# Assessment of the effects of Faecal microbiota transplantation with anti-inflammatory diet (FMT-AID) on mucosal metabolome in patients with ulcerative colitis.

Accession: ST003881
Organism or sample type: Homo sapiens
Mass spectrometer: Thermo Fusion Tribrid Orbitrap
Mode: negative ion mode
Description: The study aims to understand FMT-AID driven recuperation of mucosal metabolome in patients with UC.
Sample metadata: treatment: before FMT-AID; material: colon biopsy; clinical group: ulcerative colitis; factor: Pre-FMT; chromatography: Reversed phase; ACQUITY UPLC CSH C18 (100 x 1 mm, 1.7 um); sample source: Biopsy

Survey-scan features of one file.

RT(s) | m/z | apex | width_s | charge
760 | 163.8973 | 4.6e4 | 71 | -
760 | 136.8916 | 3.5e4 | 59 | -
760 | 180.8996 | 2.1e4 | 78 | -
760 | 136.8628 | 2.0e4 | 9 | -
760 | 125.8730 | 1.9e4 | 55 | -
760 | 213.9151 | 1.9e4 | 52 | -
760 | 171.8316 | 1.4e4 | 21 | -
760 | 281.8636 | 1.2e4 | 53 | -
760 | 324.5293 | 1.2e4 | 73 | -
760 | 121.9045 | 1.0e4 | 71 | -
760 | 164.8361 | 9.3e3 | 57 | -
760 | 219.8626 | 8.4e3 | 41 | -
760 | 132.9000 | 7.0e3 | 25 | -
761 | 134.8659 | 2.9e4 | 70 | -
761 | 438.5666 | 2.2e4 | 44 | -
761 | 458.0778 | 1.6e4 | 44 | -
761 | 159.1026 | 8.5e3 | 53 | -
761 | 140.0117 | 7.9e3 | 28 | -
761 | 784.1506 | 6.9e3 | 20 | -
763 | 265.8511 | 7.3e4 | 57 | -
763 | 255.8222 | 5.8e4 | 48 | -
763 | 167.8366 | 3.5e4 | 50 | -
763 | 160.8419 | 3.3e4 | 57 | -
763 | 153.8685 | 1.6e4 | 52 | -
763 | 172.8679 | 1.1e4 | 68 | -
763 | 127.8701 | 1.0e4 | 55 | -
765 | 257.8193 | 5.9e4 | 50 | -
765 | 205.8397 | 5.0e4 | 48 | -
765 | 169.8335 | 3.1e4 | 36 | -
765 | 162.8390 | 3.0e4 | 59 | -
765 | 112.9990 | 1.6e4 | 30 | -
767 | 267.8481 | 5.2e4 | 57 | -
767 | 317.8305 | 2.2e4 | 62 | -
767 | 170.8708 | 1.8e4 | 71 | -
767 | 627.1227 | 1.3e4 | 57 | -
767 | 221.8518 | 8.3e3 | 32 | -
768 | 219.8454 | 5.7e4 | 59 | -
768 | 134.8647 | 4.5e4 | 59 | -
768 | 221.8425 | 4.0e4 | 57 | -
768 | 91.0124 | 3.5e4 | 9 | -
768 | 119.9074 | 2.9e4 | 75 | -
768 | 279.8568 | 1.4e4 | 75 | -
768 | 137.8989 | 9.8e3 | 52 | -
768 | 174.9605 | 9.3e3 | 16 | -
768 | 126.8809 | 8.0e3 | 53 | -
768 | 297.8618 | 7.4e3 | 21 | -
768 | 113.0606 | 6.6e3 | 18 | -
770 | 217.8656 | 4.6e4 | 55 | -
770 | 259.8163 | 2.0e4 | 48 | -
770 | 209.8338 | 1.4e4 | 48 | -
770 | 187.8738 | 1.3e4 | 57 | -
770 | 197.8080 | 1.2e4 | 39 | -
770 | 194.0540 | 8.8e3 | 30 | -
770 | 290.8736 | 7.4e3 | 39 | -
772 | 215.8685 | 6.4e4 | 55 | -
774 | 155.8655 | 1.1e4 | 54 | -
774 | 195.8109 | 1.0e4 | 32 | -
774 | 489.5714 | 9.0e3 | 30 | -
774 | 164.0716 | 7.8e3 | 25 | -
774 | 223.8489 | 7.3e3 | 32 | -
776 | 185.8750 | 1.1e4 | 52 | -
777 | 137.0355 | 7.6e3 | 27 | -
777 | 223.8396 | 7.1e3 | 44 | -
777 | 365.8493 | 5.7e3 | 20 | -
779 | 91.0129 | 3.7e4 | 16 | -
779 | 477.5659 | 1.3e4 | 52 | -
779 | 85.0293 | 6.4e3 | 27 | -
779 | 91.0990 | 4.8e3 | 16 | -
781 | 156.0301 | 7.0e3 | 20 | -
783 | 79.9572 | 6.3e3 | 28 | -
784 | 154.9186 | 8.7e3 | 71 | -
784 | 132.0123 | 6.7e3 | 50 | -
786 | 112.9989 | 1.8e4 | 18 | -
786 | 166.9750 | 5.5e3 | 12 | -
788 | 281.8545 | 8.7e3 | 57 | -
788 | 112.0038 | 7.4e3 | 12 | -
792 | 91.0130 | 3.4e4 | 18 | -
792 | 89.0257 | 1.3e4 | 16 | -
793 | 112.9990 | 2.1e4 | 14 | -
793 | 393.8498 | 9.5e3 | 66 | -
793 | 297.8618 | 8.7e3 | 13 | -
793 | 231.8806 | 8.4e3 | 43 | -
793 | 195.0510 | 6.3e3 | 16 | -
795 | 158.8930 | 6.4e3 | 39 | -
795 | 166.9985 | 6.1e3 | 27 | -
797 | 182.8966 | 6.4e3 | 11 | -
800 | 163.0611 | 5.5e3 | 14 | -
802 | 105.0190 | 9.8e3 | 39 | -
802 | 174.9605 | 8.9e3 | 27 | -
802 | 334.9114 | 7.6e3 | 14 | -
802 | 162.9823 | 6.8e3 | 13 | -
802 | 226.9963 | 6.0e3 | 20 | -
804 | 362.8744 | 1.2e4 | 20 | -
804 | 89.0333 | 1.1e4 | 64 | -
804 | 185.9161 | 7.0e3 | 9 | -
804 | 177.0556 | 5.2e3 | 29 | -
808 | 91.0012 | 3.2e4 | 9 | -
808 | 153.0556 | 8.2e3 | 21 | -
810 | 453.8548 | 4.8e3 | 16 | -
811 | 91.0130 | 3.5e4 | 25 | -
811 | 475.8373 | 7.7e3 | 23 | -
811 | 262.8513 | 5.4e3 | 12 | -
811 | 211.9082 | 4.7e3 | 7 | -
813 | 166.9750 | 6.1e3 | 11 | -
813 | 174.0020 | 5.6e3 | 20 | -
813 | 96.9495 | 4.8e3 | 14 | -
815 | 90.9947 | 3.1e4 | 9 | -
815 | 537.8080 | 7.2e3 | 32 | -
815 | 198.0408 | 5.9e3 | 18 | -
815 | 272.9674 | 5.2e3 | 16 | -
817 | 146.9232 | 3.0e4 | 27 | -
817 | 227.1290 | 6.7e3 | 36 | -
818 | 79.9572 | 6.5e3 | 16 | -
818 | 174.9263 | 6.0e3 | 34 | -
818 | 511.8528 | 5.4e3 | 14 | -
818 | 379.9221 | 4.5e3 | 14 | -
820 | 154.9750 | 1.8e4 | 54 | -
820 | 305.9177 | 6.5e3 | 29 | -
820 | 249.9640 | 4.6e3 | 14 | -
822 | 112.9990 | 2.1e4 | 12 | -
822 | 174.9603 | 6.9e3 | 18 | -
822 | 147.0450 | 6.6e3 | 12 | -
822 | 202.9133 | 6.3e3 | 14 | -
824 | 194.0459 | 6.1e3 | 16 | -
826 | 162.9337 | 5.6e3 | 27 | -
829 | 140.0117 | 5.9e3 | 12 | -
